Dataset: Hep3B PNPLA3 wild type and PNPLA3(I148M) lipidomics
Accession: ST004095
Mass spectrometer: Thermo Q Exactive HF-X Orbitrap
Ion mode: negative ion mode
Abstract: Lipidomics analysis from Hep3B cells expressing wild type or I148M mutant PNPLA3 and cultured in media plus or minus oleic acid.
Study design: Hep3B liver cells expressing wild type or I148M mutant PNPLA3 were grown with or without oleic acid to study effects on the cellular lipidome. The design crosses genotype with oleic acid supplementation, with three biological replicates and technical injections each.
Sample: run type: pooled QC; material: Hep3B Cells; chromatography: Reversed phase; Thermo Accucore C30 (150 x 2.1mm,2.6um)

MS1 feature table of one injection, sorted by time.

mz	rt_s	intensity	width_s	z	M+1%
657.4748	899	8.1e4	17	-	-
1006.7046	899	4.5e4	9	-	-
685.5058	899	4.5e4	24	-	-
314.1122	899	4.1e4	32	-	-
782.5705	900	6.5e4	10	1	64
821.6126	900	6.1e4	21	-	-
893.6116	900	4.2e4	9	-	-
840.6575	901	2.6e5	6	1	55
872.6834	901	2.1e5	6	1	60
774.5868	901	7.6e4	8	1	61
866.6305	901	6.7e4	23	-	-
706.5993	901	4.6e4	7	-	-
974.5327	901	4.1e4	12	-	-
1482.9042	902	2.3e5	6	1	75
838.5583	902	2.1e5	9	1	52
806.6467	902	1.0e5	17	1	36
1161.7343	902	8.0e4	14	1	66
906.5458	902	7.9e4	11	1	65
860.5891	902	4.2e4	30	1	49
870.5633	903	7.6e4	9	-	-
784.6412	903	5.3e4	17	-	-
1381.8567	904	3.1e5	7	1	82
1449.8440	904	6.1e4	6	1	72
751.5156	905	5.7e4	7	-	-
911.6483	906	2.0e5	18	1	55
783.6380	906	8.7e4	17	-	-
794.6143	906	1.0e5	5	1	44
871.5660	906	4.1e4	6	-	-
1194.7737	907	1.7e5	7	1	61
726.6249	907	1.5e5	5	1	66
650.5730	907	1.3e5	6	1	44
657.5107	907	1.2e5	10	-	-
979.6344	907	7.4e4	13	-	-
680.6197	907	5.1e4	5	-	-
1347.8122	907	4.8e4	5	1	79
613.5049	908	2.6e5	5	1	41
1142.7340	908	7.5e4	7	1	71
539.5045	908	6.5e4	14	-	-
329.2333	908	5.5e4	14	-	-
745.5627	908	5.4e4	15	-	-
212.8814	908	4.2e4	12	-	-
285.9086	908	3.9e4	15	-	-
527.4668	909	2.0e5	13	-	-
1106.7557	909	1.6e5	5	1	72
236.1051	909	1.3e5	12	-	-
710.6503	909	1.1e5	14	-	-
1288.7365	909	9.1e4	7	1	86
629.4921	909	8.8e4	5	-	-
1204.7932	909	8.7e4	5	1	65
285.2071	909	5.6e4	13	-	-
465.4311	909	5.3e4	11	-	-
773.6415	909	5.1e4	10	-	-
527.3378	909	5.1e4	10	-	-
257.1759	909	4.7e4	15	-	-
692.5835	909	4.7e4	5	-	-
1236.7217	909	4.4e4	5	-	-
852.5744	909	4.3e4	19	1	58
274.9768	909	4.2e4	24	-	-
495.4783	910	3.5e5	11	1	35
683.5280	910	3.0e5	6	1	40
228.9054	910	2.8e5	38	-	-
784.5865	910	2.6e5	13	1	52
481.3322	910	2.6e5	11	1	38
439.4155	910	2.4e5	12	1	36
523.5094	910	2.1e5	11	1	41
264.9343	910	2.1e5	11	-	-
425.4000	910	1.8e5	12	1	28
537.5252	910	1.7e5	10	1	45
743.5949	910	1.3e5	11	1	53
248.9450	910	1.1e5	13	-	-
510.4971	910	1.0e5	12	-	-
551.5408	910	9.6e4	12	1	47
511.4731	910	9.3e4	15	1	42
611.5627	910	7.8e4	12	-	-
214.4023	910	7.6e4	10	-	-
204.9700	910	7.2e4	11	-	-
404.9289	910	7.2e4	9	-	-
582.5302	910	7.2e4	10	-	-
1234.0420	910	7.0e4	5	1	97
210.8836	910	6.4e4	12	-	-
677.5914	910	6.4e4	6	-	-
579.5723	910	6.3e4	11	-	-
550.8637	910	6.2e4	9	-	-
757.6473	910	6.2e4	10	-	-
493.4626	910	6.0e4	12	-	-
739.5550	910	5.9e4	4	-	-
468.8964	910	5.9e4	9	-	-
255.2327	910	5.6e4	11	-	-
650.8688	910	5.0e4	10	-	-
593.5879	910	5.0e4	11	-	-
265.1477	910	4.8e4	23	-	-
658.5134	910	4.7e4	9	-	-
283.1915	910	4.4e4	12	-	-
479.4470	910	4.2e4	10	-	-
414.8894	910	4.2e4	5	-	-
715.5521	910	4.1e4	4	-	-
681.6175	910	4.1e4	15	-	-
504.9366	910	4.1e4	9	-	-
682.5979	910	4.0e4	5	-	-
249.1493	910	4.0e4	14	-	-
243.1963	910	4.0e4	13	-	-
232.9863	911	2.8e5	13	-	-
395.3892	911	2.3e5	7	1	32
701.5840	911	2.2e5	10	1	50
499.4353	911	1.6e5	14	-	-
294.9527	911	1.4e5	10	-	-
397.3685	911	1.3e5	11	1	25
362.9411	911	1.3e5	9	-	-
1260.0575	911	1.3e5	5	1	74
368.9614	911	1.2e5	11	-	-
411.3843	911	1.2e5	10	-	-
221.1543	911	1.0e5	12	-	-
288.9364	911	8.1e4	13	-	-
565.5566	911	7.7e4	12	1	42
372.9013	911	7.7e4	10	-	-
283.2643	911	7.3e4	10	-	-
332.9218	911	6.0e4	9	-	-
400.9091	911	5.9e4	8	-	-
313.2383	911	5.8e4	17	-	-
1289.0555	911	5.5e4	6	-	-
383.3531	911	5.2e4	12	-	-
1008.9006	911	4.8e4	10	-	-
247.8196	911	4.7e4	13	-	-
250.1086	911	4.7e4	12	-	-
508.8761	911	4.7e4	10	-	-
243.1600	911	4.7e4	13	-	-
267.0099	911	4.6e4	14	-	-
980.6385	911	4.3e4	18	-	-
569.5147	911	4.1e4	12	-	-
229.1443	911	3.9e4	25	-	-
446.9056	912	2.3e5	8	-	-
655.5079	912	2.1e5	6	1	52
452.9226	912	2.0e5	10	-	-
304.9139	912	1.5e5	16	-	-
514.8929	912	1.5e5	9	-	-
277.1444	912	1.3e5	10	-	-
682.5282	912	1.3e5	7	-	-
473.2824	912	1.2e5	14	1	33
754.5764	912	1.1e5	9	1	38
582.8805	912	8.9e4	11	-	-
440.8886	912	8.5e4	9	2	40
297.1528	912	7.9e4	29	-	-
300.9743	912	7.6e4	11	-	-
299.2590	912	7.5e4	12	-	-
482.8767	912	6.6e4	8	-	-
588.8975	912	6.4e4	10	-	-
315.2540	912	6.3e4	11	-	-
311.2228	912	6.2e4	14	-	-
334.9970	912	5.5e4	10	-	-
336.9417	912	5.3e4	10	-	-
430.9294	912	5.1e4	11	-	-
488.8934	912	5.0e4	7	-	-
685.5892	912	5.0e4	13	-	-
462.8796	912	5.0e4	7	-	-
1289.8426	912	4.8e4	4	1	62
309.1710	912	4.8e4	8	-	-
306.9189	912	4.7e4	13	-	-
521.4938	912	4.6e4	7	-	-
525.4898	912	4.4e4	12	-	-
576.8639	912	4.3e4	8	-	-
457.3881	912	4.3e4	16	-	-
618.8516	912	4.1e4	12	-	-
217.1121	912	4.0e4	22	-	-
466.8994	912	3.9e4	5	-	-
509.4937	913	2.8e5	11	-	-
709.6467	913	2.2e5	11	-	-
482.4658	913	1.9e5	11	1	19
1286.0733	913	1.7e5	5	1	93
294.1792	913	1.3e5	13	-	-
846.6690	913	1.3e5	8	1	28
708.5473	913	1.3e5	5	-	-
906.6345	913	1.1e5	6	1	59
765.5694	913	9.0e4	6	1	43
583.5304	913	8.1e4	14	-	-
1314.0630	913	8.0e4	5	1	72
513.4512	913	7.0e4	11	1	52
239.0922	913	6.6e4	16	-	-
271.2280	913	6.5e4	13	-	-
761.6055	913	5.6e4	9	-	-
394.8920	913	5.1e4	7	-	-
242.1760	913	5.1e4	21	-	-
281.2487	913	4.7e4	12	-	-
507.4781	913	4.7e4	11	-	-
536.8843	913	4.6e4	14	-	-
541.4829	913	4.5e4	15	-	-
706.5998	913	4.2e4	4	-	-
286.0268	913	3.8e4	16	-	-
329.0325	914	2.2e5	57	-	-
520.9099	914	1.7e5	11	-	-
814.6423	914	1.6e5	8	1	59
702.5455	914	1.1e5	8	-	-
339.1998	914	1.1e5	55	-	-
555.4985	914	1.1e5	13	1	57
249.0337	914	8.3e4	14	-	-
248.8902	914	8.2e4	15	-	-
269.2122	914	7.5e4	11	-	-
297.2434	914	7.3e4	13	-	-
485.4197	914	6.7e4	14	1	38
409.3109	914	6.5e4	11	-	-
500.4383	914	6.5e4	14	-	-
348.9538	914	6.0e4	11	-	-
727.5994	914	5.8e4	10	1	45
556.8810	914	5.1e4	11	-	-
498.9179	914	4.8e4	6	-	-
367.9065	914	4.7e4	10	-	-
857.6099	914	4.2e4	26	-	-
215.1285	914	4.1e4	23	-	-
472.9173	914	3.9e4	8	-	-
528.4698	915	9.3e4	12	-	-
1084.7129	915	5.7e4	6	1	63
970.7206	915	4.5e4	5	1	55
1016.7258	916	3.2e5	7	1	68
864.5743	916	7.7e4	8	1	63
777.5340	916	5.3e4	5	-	-
596.5625	917	1.3e5	6	1	37
826.5603	917	7.2e4	43	1	72
891.5901	917	4.0e4	8	-	-
1068.6872	918	1.2e5	6	1	50
1187.7500	918	8.2e4	13	1	75
664.5503	918	5.5e4	6	-	-
861.6365	918	5.1e4	13	-	-
1208.7881	918	5.0e4	7	1	72
796.5494	918	4.0e4	8	-	-
824.6629	919	1.5e5	7	1	55
869.6777	919	1.3e5	18	-	-
768.5973	919	7.6e4	7	-	-
700.6100	919	4.8e4	7	1	55
430.0689	919	4.3e4	55	-	-
934.6553	919	4.0e4	17	-	-
1032.7206	920	1.7e5	7	1	67
938.6551	920	1.6e5	7	1	57
873.6381	920	5.7e4	23	-	-
694.5610	920	3.9e4	5	-	-
212.9644	921	4.0e4	23	-	-
271.0159	922	2.2e5	27	-	-
820.5885	922	1.7e5	6	1	48
300.0964	922	1.2e5	27	-	-
763.6043	922	1.1e5	37	-	-
1466.9089	923	2.5e5	6	1	95
872.6375	923	1.1e5	23	-	-
820.6068	926	9.2e4	16	-	-
795.5871	926	4.8e4	21	-	-
1044.8567	926	4.1e4	21	-	-
860.5898	927	7.9e4	22	-	-
1255.7719	927	4.7e4	5	-	-
839.6182	927	4.7e4	22	-	-
846.5635	928	1.3e5	6	1	58
1246.7643	928	1.0e5	6	1	63
802.5605	928	8.9e4	48	-	-
944.7047	928	4.8e4	7	1	73
914.5507	928	4.7e4	7	1	79
244.9005	928	4.1e4	36	-	-
854.6725	928	3.9e4	5	-	-
990.7101	928	3.4e5	6	1	61
910.6544	928	8.7e4	30	-	-
1437.8441	928	7.1e4	7	1	72
1058.6977	928	6.1e4	5	1	49
224.8799	928	5.6e4	23	-	-
1369.8565	929	3.0e5	7	1	67
808.5866	929	2.5e5	7	1	47
681.5791	929	2.4e5	7	-	-
654.5597	929	2.0e5	7	-	-
840.6576	929	1.7e5	7	1	46
868.6041	929	8.7e4	11	1	58
1331.8181	929	7.2e4	6	1	76
234.9291	929	6.0e4	23	-	-
678.6040	930	2.2e5	6	1	48
618.5830	930	9.8e4	7	1	53
1463.3326	930	6.0e4	6	-	-
908.6422	930	5.9e4	8	1	58
1464.3338	931	9.6e4	6	1	98
218.8775	931	5.2e4	21	-	-
202.9391	931	4.5e4	30	-	-
690.5656	932	2.7e5	6	1	42
622.5780	932	2.6e5	6	1	41
1182.7805	932	9.4e4	11	1	49
821.6109	932	5.2e4	14	-	-
242.9945	932	3.9e4	22	-	-
655.5632	933	2.4e5	8	1	44
212.9104	933	1.6e5	38	-	-
848.6242	933	8.3e4	29	1	47
730.5762	933	7.8e4	8	1	46
1401.8833	933	5.2e4	4	-	-
628.5441	934	2.0e5	7	1	42
752.5503	934	8.4e4	7	1	35
1425.8833	936	6.3e4	6	1	86
1192.7927	938	1.6e5	6	1	63
979.6352	938	5.8e4	9	-	-
827.5992	938	4.1e4	5	-	-
1052.6924	939	2.6e5	6	1	63
1154.7776	939	1.0e5	6	1	78
703.5899	939	6.5e4	15	-	-
486.9966	939	5.9e4	22	-	-
769.6229	940	2.5e5	8	1	69
866.6280	940	1.1e5	10	-	-
203.0597	940	1.1e5	91	-	-
776.6410	940	8.5e4	6	-	-
647.4659	940	5.7e4	92	-	-
764.6027	940	2.4e5	9	1	59
892.6441	940	2.3e5	20	1	50
816.6119	940	1.3e5	26	-	-
743.6329	940	4.6e4	6	-	-
230.9859	940	4.1e4	7	-	-
362.8752	940	4.0e4	15	-	-
652.5888	941	2.6e5	5	1	37
761.6387	941	1.8e5	10	-	-
696.6142	941	1.7e5	7	1	46
871.6629	941	1.1e5	5	-	-
777.5489	941	5.9e4	27	-	-
1163.7503	941	4.7e4	13	-	-
462.3225	941	4.2e4	7	-	-
808.6664	942	3.1e5	5	1	52
720.5762	942	1.7e5	5	1	66
694.6549	942	1.2e5	9	-	-
810.6017	942	1.1e5	7	-	-
990.6458	942	9.3e4	6	1	60
236.1050	942	8.8e4	28	-	-
1197.6114	942	8.7e4	20	-	-
983.6200	942	5.6e4	8	-	-
867.6314	942	5.3e4	12	-	-
747.6161	943	2.4e5	26	-	-
581.5267	943	1.5e5	35	1	40
214.4009	943	1.4e5	6	-	-
649.5134	943	1.3e5	67	-	-
778.6381	943	1.3e5	20	-	-
1130.6284	943	8.3e4	15	-	-
875.6701	943	7.5e4	14	-	-
483.4418	943	6.3e4	40	-	-
1077.6100	943	6.2e4	16	-	-
744.5966	943	5.6e4	28	-	-
709.6461	944	2.5e5	24	-	-
792.6129	944	2.0e5	18	-	-
796.5871	944	1.7e5	6	-	-
941.6373	944	1.4e5	16	1	77
592.5671	944	1.1e5	8	-	-
622.5779	944	8.0e4	4	-	-
915.6313	944	7.7e4	24	1	66
1191.5941	944	7.6e4	18	-	-
221.1543	944	7.1e4	37	-	-
780.5926	944	6.4e4	3	-	-
500.4383	944	4.9e4	22	-	-
215.0920	944	3.9e4	19	-	-
1061.6375	945	2.9e5	15	1	63
693.6514	945	2.6e5	9	-	-
677.5448	945	2.1e5	69	1	40
847.6487	945	2.1e5	14	1	59
865.0419	945	1.2e5	12	-	-
1123.6077	945	1.1e5	15	-	-
850.4020	945	1.1e5	8	-	-
909.6892	945	9.8e4	16	1	88
1738.3395	945	7.4e4	14	1	123
866.0614	945	6.4e4	13	-	-
214.6699	945	5.1e4	9	-	-
302.8318	945	5.0e4	19	-	-
987.6331	946	3.4e5	13	1	55
1670.3517	946	2.8e5	10	1	101
1095.8527	946	2.8e5	13	1	73
769.5709	946	1.9e5	45	-	-
1055.6198	946	1.8e5	15	1	59
874.6668	946	1.6e5	14	-	-
971.6556	946	1.6e5	14	1	58
1129.6239	946	1.4e5	17	-	-
214.4053	946	1.3e5	5	-	-
858.5803	946	1.1e5	14	-	-
857.2082	946	1.1e5	7	-	-
762.6418	946	1.0e5	9	-	-
1009.6237	946	7.9e4	16	1	101
1007.8973	946	7.9e4	29	-	-
1075.8844	946	7.8e4	17	1	59
214.4186	946	6.7e4	17	-	-
530.3103	946	4.2e4	10	-	-
960.6708	946	4.2e4	16	-	-
297.2432	946	4.1e4	51	-	-
777.6349	947	2.7e5	13	-	-
811.5818	947	1.5e5	37	1	41
474.2853	947	8.2e4	5	-	-
857.2299	947	8.1e4	9	-	-
795.5890	947	6.3e4	21	-	-
841.6257	947	6.1e4	13	-	-
314.1120	947	5.5e4	30	-	-
513.4510	947	5.2e4	16	-	-
333.0952	947	4.6e4	9	-	-
218.8775	947	4.5e4	5	-	-
552.5435	947	4.2e4	7	-	-
1124.6113	948	8.3e4	14	-	-
943.7108	948	8.2e4	12	-	-
858.1177	948	7.2e4	7	-	-
1807.3271	948	7.0e4	12	-	-
789.5493	948	6.3e4	18	-	-
829.5920	948	5.8e4	10	-	-
214.6750	948	3.9e4	10	-	-
870.6670	949	1.4e5	6	-	-
995.6553	949	1.3e5	14	-	-
710.6502	949	1.2e5	21	-	-
771.5761	949	6.5e4	6	-	-
280.9829	949	6.2e4	108	-	-
1051.8255	949	5.5e4	5	-	-
1611.2743	949	5.0e4	5	1	122
1259.5811	949	4.8e4	14	-	-
315.2537	949	4.5e4	16	-	-
